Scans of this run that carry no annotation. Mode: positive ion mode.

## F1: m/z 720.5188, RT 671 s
strong (>30%): 599.0706 674.1067 702.7286
medium (5-30%): 381.3673 447.0319 450.2140 478.0395 494.0217 521.5937 551.7963 563.2991 568.2964 603.0077 651.7834 657.1498 674.8650 677.7080 685.2048 689.9894 702.0023
weak (<5%): 419.4167 464.0000 554.6667 585.6667 610.3334 641.0834 682.0834 684.0834

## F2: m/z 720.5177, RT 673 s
strong (>30%): 476.1654 563.1123 629.5193 701.8729 702.5226
medium (5-30%): 432.8857 465.2207 483.1667 494.0635 545.8807 565.4075 568.1522 579.5348 582.2015 599.2053 604.8758 610.2617 611.2500 635.0280 635.8667 649.3747 651.9561 664.7977 674.0818 677.1225 687.8712 703.2889 710.9706

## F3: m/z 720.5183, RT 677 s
strong (>30%): 577.1135 599.1434 656.9218 684.2580 702.2151
medium (5-30%): 255.9167 326.2924 391.1964 401.1112 433.4643 476.0453 494.0391 496.2076 523.2175 525.0833 563.0834 566.2499 587.1200 590.3761 610.1286 628.5834 636.1120 642.2018 644.9167 645.5499 651.8055 683.6660 700.9452

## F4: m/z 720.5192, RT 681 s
strong (>30%): 562.9966 599.0654 673.7800 702.4420
medium (5-30%): 240.9613 308.0407 491.3814 512.9167 562.2094 569.2968 577.2947 598.5349 631.0464 659.9507 661.1667 672.8334 676.0264 677.8530 701.3729 703.1737
weak (<5%): 267.0000 456.2500 572.0834 578.5000 584.3334 590.0000 652.5000 690.6667

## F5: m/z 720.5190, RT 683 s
strong (>30%): 598.9172 684.1696 702.1206
medium (5-30%): 279.8656 400.9167 420.4246 476.2002 494.3074 505.9998 546.2848 561.7953 568.1218 576.3654 589.3872 607.4773 617.2921 660.1667 674.0864 674.8366 676.3705 688.2198 698.6326 702.9671 704.2114
weak (<5%): 563.1667 606.1667 670.0834 691.5834

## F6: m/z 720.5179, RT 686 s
strong (>30%): 673.8865 702.1978
medium (5-30%): 375.0103 378.4535 429.7073 448.2169 546.0512 562.1711 563.3734 571.1311 575.1219 579.4081 598.9979 609.9401 631.1301 638.8748 672.0925 678.1356 692.9592 699.7039 701.1266 703.8756
weak (<5%): 416.0000 493.9167 522.9167 590.4167 620.5000 665.0000

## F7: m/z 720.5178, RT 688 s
strong (>30%): 598.8656 701.4841 702.1562 702.7917
medium (5-30%): 344.9167 476.2172 525.1462 563.1255 565.2083 568.3334 585.2792 590.3760 600.0000 601.2856 606.4521 616.7500 636.3585 639.0958 652.2844 653.1269 656.5421 665.7846 672.9579 674.3725 675.4167 678.5834 682.4513 684.1204

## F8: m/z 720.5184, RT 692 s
strong (>30%): 476.2702 494.2315 562.2575 598.9990 673.8264 678.0556 688.7429 701.4257 702.0270 702.7467
medium (5-30%): 388.1277 405.3016 519.3870 548.7100 563.3298 567.9532 583.9960 623.3753 628.2963 629.8698 634.9933 651.9895 676.1218 682.1196 684.1983 699.6970 703.2975 703.8201

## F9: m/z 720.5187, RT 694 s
strong (>30%): 598.9094 674.0248 677.8809 683.9613 702.0062 702.6378
medium (5-30%): 284.2025 365.8804 370.2500 450.5359 465.9697 469.0833 524.4646 546.0335 562.1544 567.9969 584.3707 588.9167 590.6996 599.4459 606.3698 607.3677 642.6667 652.2923 661.7903 673.2952 688.5000 710.3196

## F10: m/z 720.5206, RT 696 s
strong (>30%): 599.0552 702.1793
medium (5-30%): 300.7911 320.3670 453.2968 468.0343 494.3498 568.0430 614.7054 626.2144 635.9587 643.7849 648.6259 652.1328 673.7982 678.3044 679.0309 696.0448 701.5582 704.0455 710.7007
weak (<5%): 484.0454 524.1667 597.3334 619.4167 667.5834 674.9167 691.1667

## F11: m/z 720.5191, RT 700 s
strong (>30%): 599.0208 701.6794 702.3646
medium (5-30%): 241.1667 362.7881 452.1263 476.2438 494.2046 562.1204 563.2904 564.3785 583.7350 600.2882 616.7875 635.4535 652.1302 660.6251 673.5361 674.0811 678.1168 683.7592
weak (<5%): 292.2500 337.0000 580.5000 603.0834 610.1667 687.8334 690.0000

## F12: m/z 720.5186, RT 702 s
strong (>30%): 494.2505 599.2354 702.1990
medium (5-30%): 448.1271 461.1372 476.0213 478.0832 546.1354 562.7936 568.2035 583.9501 597.5407 598.5717 600.0773 610.1514 620.2921 630.2574 635.8407 641.4457 657.2146 662.7158 673.9103 676.3273 685.6109 686.4163 688.4346 696.8406 702.9143

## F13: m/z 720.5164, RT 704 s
strong (>30%): 476.1560 598.9813 652.1711 674.0528 702.2879
medium (5-30%): 326.9502 505.6667 525.2277 535.1359 547.3279 562.2430 582.7826 597.3605 609.8679 657.0613 682.0902 684.0044 684.8648 688.3815 693.2500 711.5359
weak (<5%): 506.5000 548.0000 579.5000 600.1667 641.9167 685.8334 692.0834

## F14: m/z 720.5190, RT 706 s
strong (>30%): 674.0641 702.1147
medium (5-30%): 292.1198 332.2036 416.3735 460.2048 465.4448 466.0033 476.2046 482.2123 512.2844 523.6169 562.3201 584.0403 591.4551 598.7989 656.9658 661.0070 664.7059 678.5356 684.9542 703.2614 710.1945
weak (<5%): 348.1667 554.7500 605.8334 618.2500 672.1667

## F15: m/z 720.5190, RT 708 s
strong (>30%): 494.4303 584.8359 598.5925 599.1254 674.0412 675.4673 678.2687 701.8484 702.3774
medium (5-30%): 357.9686 448.1373 450.0833 475.9795 565.0461 568.2574 583.4354 600.1223 601.2820 609.3631 626.2079 639.7043 648.6131 659.6094 664.3729 676.8832 683.6692 688.2057 714.5505

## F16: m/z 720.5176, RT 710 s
strong (>30%): 563.1870 702.3477
medium (5-30%): 293.3642 476.1689 478.2985 523.8734 525.1068 561.7992 584.1808 598.9689 633.1677 645.2208 648.8778 660.4101 673.5242 674.4282 678.0679 683.7892 685.9724 701.1895 703.2748 704.1781
weak (<5%): 377.2500 450.1667 485.2500 543.1270 585.9167 589.1266

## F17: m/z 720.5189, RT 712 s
strong (>30%): 476.1707 702.2076 703.0203
medium (5-30%): 453.9553 543.4536 561.9667 571.7894 583.8312 586.2800 599.0372 600.7130 603.2014 613.8774 623.5347 660.3082 667.2073 674.3845 674.9606 679.1417 684.1188
weak (<5%): 295.8333 313.2500 336.0833 569.6667 656.2500 673.1667 675.5000 678.1667

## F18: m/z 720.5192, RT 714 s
strong (>30%): 494.1423 597.9249 598.8887 621.0696 652.1375 673.9924 702.3430
medium (5-30%): 419.7945 448.3766 450.1316 466.0421 562.9565 568.1364 577.8865 585.3788 591.1138 599.9537 617.2133 625.4474 634.5848 635.8727 637.7116 660.7848 677.0368 678.1620 682.9580 684.1358 703.0000

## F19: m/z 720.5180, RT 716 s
strong (>30%): 598.9380 702.3050
medium (5-30%): 255.0000 358.9597 370.2816 384.3333 466.1205 476.2429 494.2739 498.2038 520.2960 525.5833 562.2053 572.3647 584.0000 606.5834 609.8395 634.7111 647.7062 654.8727 662.2413 671.5000 677.9725 679.7500 689.3776 697.0000 703.8810
weak (<5%): 533.0834

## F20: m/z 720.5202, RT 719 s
strong (>30%): 476.2267 548.3993 598.9277 656.9331 673.9006 702.1410 709.8317
medium (5-30%): 239.9167 363.6667 436.2974 537.3599 546.9604 547.7906 562.2500 562.8766 567.9565 580.3746 586.2090 600.9167 642.0401 652.1089 657.5834 662.1667 663.1340 674.9057 683.9167 701.3334 702.7084

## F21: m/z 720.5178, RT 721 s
strong (>30%): 599.0803 702.2799
medium (5-30%): 355.2043 403.2803 438.8669 476.1913 494.1266 524.2528 537.0938 567.9175 598.5410 599.8002 601.1757 602.6816 603.3580 634.5440 635.1328 637.1135 652.1262 701.5396
weak (<5%): 272.1667 448.0000 574.0834 579.1667 590.3334 660.0000 688.3334 690.6667

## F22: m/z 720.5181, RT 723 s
strong (>30%): 598.8802 677.7189 678.8964 702.2050
medium (5-30%): 227.1221 375.8333 441.3036 460.9550 468.0890 493.6614 505.0000 525.2864 558.2500 563.4452 568.3748 573.8334 584.1225 605.6354 628.9451 669.7421 672.9525 673.7866 675.8334 676.4517 684.1248 691.0531 693.1290 710.7173

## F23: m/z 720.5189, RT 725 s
strong (>30%): 599.0248 684.4537 702.2133
medium (5-30%): 420.9919 427.0417 454.0527 476.2566 494.2179 504.1204 522.7170 525.3591 548.1296 563.0484 568.0864 582.4523 588.6119 630.5862 632.9523 635.1136 645.9626 670.6918 673.7996 677.0277 677.5519 678.9542 683.7847 684.9576 693.6768

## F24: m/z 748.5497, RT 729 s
strong (>30%): 730.3365 731.2111
medium (5-30%): 357.0197 386.9444 411.0740 414.1156 431.0131 453.2075 461.2972 589.2886 591.3684 607.2549 644.1965 663.1479 679.5387 701.7645 702.3544 706.9974 712.0793 716.6961 729.5818 731.8694
weak (<5%): 266.0833 268.3333 609.1667 640.3334 684.5834 705.5834

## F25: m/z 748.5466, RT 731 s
strong (>30%): 729.8348 730.3707
medium (5-30%): 285.0486 355.0851 357.0860 366.0742 430.9844 432.0776 432.7980 547.3633 563.1960 570.1954 586.0517 589.6216 605.7659 613.4579 625.2158 625.9548 626.9914 638.7601 660.2128 666.7158 667.3741 687.4573 688.4554 703.7038 705.5015 712.1725

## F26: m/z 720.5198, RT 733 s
strong (>30%): 584.2783 599.0191 673.9730 702.1857 703.0226
medium (5-30%): 376.9621 476.1155 494.3192 555.9640 562.9683 596.7064 609.7991 626.3810 627.1993 638.7920 642.2687 678.9854 684.0403 688.1725 701.4768 703.7314
weak (<5%): 329.2500 483.1667 524.3333 535.1667 548.7500 630.9167 649.0000

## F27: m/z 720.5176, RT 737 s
strong (>30%): 599.0302 702.3215
medium (5-30%): 311.2841 382.8685 420.1960 430.8666 450.4529 476.1334 494.1710 558.4604 564.2798 574.0273 579.4545 600.2489 605.9216 610.2151 642.2464 652.1428 673.5630 674.1331 674.7007 677.4567 688.2324 703.0443
weak (<5%): 452.2500 534.5450 573.0401 633.0465

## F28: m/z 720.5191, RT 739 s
strong (>30%): 476.1406 551.6613 562.0694 598.9245 673.8491 702.2827 702.9989
medium (5-30%): 296.2835 410.3802 457.1667 468.3700 493.5000 494.1270 579.5834 583.7930 589.3635 590.7173 629.1667 630.1667 634.4543 656.9730 670.5834 677.2330 678.3334 685.2927 688.3654 688.8840 705.6667

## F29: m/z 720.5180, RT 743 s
strong (>30%): 561.7941 584.1618 599.0407 673.8798 702.0396 702.5751
medium (5-30%): 273.2776 284.9167 395.2869 494.3432 524.3872 598.0836 600.0042 603.4716 610.1667 628.2034 652.3590 655.7170 657.0330 659.9259 661.0030 677.1308 682.1235 703.8704 710.9167 712.8679
weak (<5%): 448.5000 643.1667

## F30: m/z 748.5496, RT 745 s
strong (>30%): 730.1591
medium (5-30%): 358.0436 416.7877 429.7977 431.1053 433.1215 446.8779 521.2562 524.0824 524.9156 558.3752 561.8628 601.0359 606.2200 615.0327 621.6162 649.2855 666.8124 680.9580 688.6779 692.8741 709.9372 711.2859 712.1063 714.8028 721.1137 730.7393 738.6076

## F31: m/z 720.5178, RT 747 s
strong (>30%): 494.2915 598.9099 652.2029 673.7745 702.1381 702.9365
medium (5-30%): 288.8333 476.4581 478.2924 479.9651 496.2945 524.2115 563.5000 579.4167 585.0834 599.5000 606.3334 608.3603 618.8334 631.0338 631.9614 642.0339 642.7059 646.2872 648.3726 657.9690 681.7500 685.2159

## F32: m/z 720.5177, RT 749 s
strong (>30%): 652.1245 673.9844 702.2075
medium (5-30%): 311.2277 363.9676 461.9589 476.3699 494.0800 519.3378 524.2805 568.1402 584.1328 584.8665 589.7837 598.1246 599.0000 601.1115 610.2105 630.8663 639.0322 643.6946 644.8655 661.2924 674.8348 677.7137 684.0821 701.6693 702.8925

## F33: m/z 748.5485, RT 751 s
strong (>30%): 729.8683 730.4218
medium (5-30%): 308.1259 343.2114 408.7103 429.9650 430.7180 431.7946 432.4628 436.9902 546.5399 555.9744 562.2063 606.9147 614.6300 618.2935 640.1307 682.0490 683.5265 684.7214 687.9144 690.2029 706.0486 711.8995 713.5369 714.8997 731.7500
weak (<5%): 648.0834

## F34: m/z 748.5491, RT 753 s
strong (>30%): 730.2512
medium (5-30%): 319.0563 352.9156 367.2004 430.2437 431.4606 451.8263 558.6172 568.2982 607.2879 633.4589 650.0262 703.0322 712.7054 729.4616
weak (<5%): 278.7500 411.1241 427.3333 467.1667 491.1667 491.8706 525.2402 563.2127 613.1667 624.3334 637.6667 640.8334 676.4167

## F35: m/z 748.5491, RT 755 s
strong (>30%): 730.2137
medium (5-30%): 313.3489 359.1211 401.3726 410.9440 428.7466 430.1251 431.0196 493.3497 519.1985 555.3649 609.9582 618.2021 649.5788 651.1094 662.7549 689.4197 702.8804 709.8802 714.9636 716.7782 728.1434 730.7930 738.1277 739.6962
weak (<5%): 328.0489 460.3829 642.2166

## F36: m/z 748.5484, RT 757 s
strong (>30%): 730.2225
medium (5-30%): 430.9415 562.1279 566.2824 569.2490 607.0629 651.1812 702.2935 705.9525 710.2002 711.7373 712.2513 728.7834
weak (<5%): 282.2077 312.0374 427.2846 429.2914 510.2178 524.0870 529.6965 548.8826 563.2963 679.7802 701.3746 707.2119 715.1279 731.2892 735.7922

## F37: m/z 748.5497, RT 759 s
strong (>30%): 730.2671
medium (5-30%): 429.2086 562.3774 563.3786 607.1503 619.8739 660.0025
weak (<5%): 237.8770 357.1268 360.1285 432.6667 451.1266 476.0833 487.5343 491.9660 533.4167 546.2187 550.3334 567.6667 574.4561 603.2467 611.8575 640.5834 685.0000 698.9167 705.1667 712.2844 728.2500

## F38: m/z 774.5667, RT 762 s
strong (>30%): 756.1685
medium (5-30%): 344.8273 576.7955 618.8353 633.3834 727.9733
weak (<5%): 222.2500 275.0833 354.1284 364.4167 496.4523 503.3669 534.1240 543.4167 555.5423 577.8022 625.0432 637.8785 643.9457 702.8663 708.3805 710.2977 713.5518 715.5379 738.0401 739.0879 745.5369 747.6273

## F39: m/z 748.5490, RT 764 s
strong (>30%): 730.2031
medium (5-30%): 357.0726 375.7095 430.1451 430.9593 431.7518 519.8883 544.6769 545.9960 650.5314 690.0417 702.4815 710.1887 712.5745 713.7556 719.7090 729.4948
weak (<5%): 282.0000 328.9581 432.9476 451.4630 506.0833 512.1667 533.3774 553.9457 615.9546 680.7935 704.0000

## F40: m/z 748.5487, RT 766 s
strong (>30%): 730.2044
medium (5-30%): 357.0016 430.7844 431.8304 445.3758 568.3022 575.7767 605.5274 607.4745 613.2032 624.4894 640.5341 652.1995 698.7862 710.1959 731.0453 731.8766
weak (<5%): 358.2079 492.2073 492.8333 508.2172 646.7124 660.0381 685.7901 695.1282 706.0392 722.5519 739.8672

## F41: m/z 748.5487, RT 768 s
strong (>30%): 730.2119
medium (5-30%): 416.9873 701.6313 712.1790 731.0504
weak (<5%): 356.2929 391.9514 431.7128 454.9167 476.2093 481.9482 492.3765 522.4167 523.6311 584.2163 598.4434 607.4678 613.1146 614.7927 629.3004 631.0711 663.8611 666.9628 684.1144 689.4528 694.5447 702.3721 713.6328

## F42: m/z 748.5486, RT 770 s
strong (>30%): 729.3364 730.2126
medium (5-30%): 311.0420 354.8654 360.7008 430.8614 431.6624 433.0793 481.7000 493.2080 497.2056 546.5272 552.2897 586.2861 599.1677 607.0669 627.1540 631.1422 640.6943 649.0939 651.4512 658.4586 660.7090 694.2996 698.8668 704.3629 705.2911 730.8837

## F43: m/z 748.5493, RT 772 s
strong (>30%): 730.1166 730.7097
medium (5-30%): 356.7104 410.9502 429.2481 607.1678 612.7938 628.0750 709.8856 713.9548
weak (<5%): 459.1090 504.3333 505.1980 562.3864 603.7794 614.6260 615.9509 618.9472 626.0834 642.5000 650.8716 680.2500 684.3629 702.2500 712.1584 718.7963 725.4690 729.3334

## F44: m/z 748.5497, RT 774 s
strong (>30%): 730.1111
medium (5-30%): 357.8593 416.9729 477.7180 525.0775 571.9542 589.0335 603.0420 607.4669 625.2078 640.4189 648.7518 657.8467 702.2955 704.3909 716.7996 731.0340
weak (<5%): 406.1259 432.8743 565.1185 619.2835 620.2094 660.1231 667.2169 679.6210 701.7195 702.8858 714.6146

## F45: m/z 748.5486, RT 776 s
strong (>30%): 730.1244 730.7192
medium (5-30%): 224.0423 298.7031 355.9687 373.0374 385.1965 411.2756 432.0598 476.3024 479.2127 491.9016 560.9735 561.9654 605.1977 607.3063 680.0389 704.4717 706.9594 711.8627 716.0384 728.2156
weak (<5%): 337.1248 416.1667 438.0833 489.2034 651.3790 687.6667

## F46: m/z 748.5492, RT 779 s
strong (>30%): 730.3521
medium (5-30%): 431.9553 434.8413 521.2123 537.7242 589.3680 626.9230 689.0633 701.6987 703.5382 711.6642 729.5489 731.1616
weak (<5%): 265.0326 282.0833 355.9167 418.2923 490.8352 491.7986 523.5656 526.6667 528.8796 631.2110 636.4495 700.7500 702.5036 707.0343 734.0460

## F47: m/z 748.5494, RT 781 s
strong (>30%): 729.6527 730.3518
medium (5-30%): 291.1696 314.0480 335.0815 356.9541 407.0374 415.1354 430.9159 547.2012 561.9598 630.0860 638.6348 701.7319 702.3010 714.7275 730.9604
weak (<5%): 259.1175 268.8751 388.1267 432.1338 494.1606 510.0470 586.2937 601.2021 627.1226 644.3608 735.7891

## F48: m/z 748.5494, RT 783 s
strong (>30%): 729.9573 730.5356
medium (5-30%): 300.1178 415.8309 430.8220 433.0090 478.2827 690.1734 701.6657 724.1694
weak (<5%): 346.2869 348.9731 358.7937 410.8611 490.8839 523.9683 569.0480 607.2087 616.4660 646.2049 650.5424 667.2098 685.5425 689.2054 698.6400 699.2123 705.2869 731.1207

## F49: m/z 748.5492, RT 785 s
strong (>30%): 730.1867
medium (5-30%): 618.4949 725.1407 730.8094
weak (<5%): 235.0000 303.3684 414.8618 430.5000 431.0000 432.9167 491.0833 493.1196 562.0834 563.3765 579.9932 589.2891 590.8776 598.7167 607.6307 612.4535 613.1301 622.7500 651.2009 656.8673 702.9444 705.9723 726.7130 738.7171

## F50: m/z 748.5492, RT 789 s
strong (>30%): 730.3510
medium (5-30%): 430.8174 729.6712 731.4810
weak (<5%): 338.9915 356.7770 386.0445 405.1209 428.0034 429.0193 431.7930 477.7020 486.2945 490.6937 494.2846 523.8415 525.0436 563.8334 584.8809 625.5987 642.3784 658.0345 667.4661 670.1095 689.2865 702.0329 710.0400 711.7895

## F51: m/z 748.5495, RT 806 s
strong (>30%): 730.1838
medium (5-30%): 411.1913 607.2709 648.9793 701.9777 730.8541
weak (<5%): 271.0288 355.0367 430.8946 432.7104 444.2191 484.2826 492.2016 492.8629 526.3708 546.2440 568.0333 586.4520 594.4600 599.0414 609.7927 689.2036 689.8669 704.3771 710.0129 722.4467 729.1761 731.8273

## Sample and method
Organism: Homo sapiens
Preparation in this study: Lipid extraction from cultured fibroblasts; lipidomics by LC-MS.
Sample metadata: material: fibroblast cells; treatment: mock infection; genotype: PEX3 knockdown
Dataset: MetaboLights MTBLS652 - GNPS Infection-Induced Peroxisome Biogenesis Is a Metabolic Strategy for Herpesvirus Replication
Keywords: GNPS Metabolomics MetaboLights
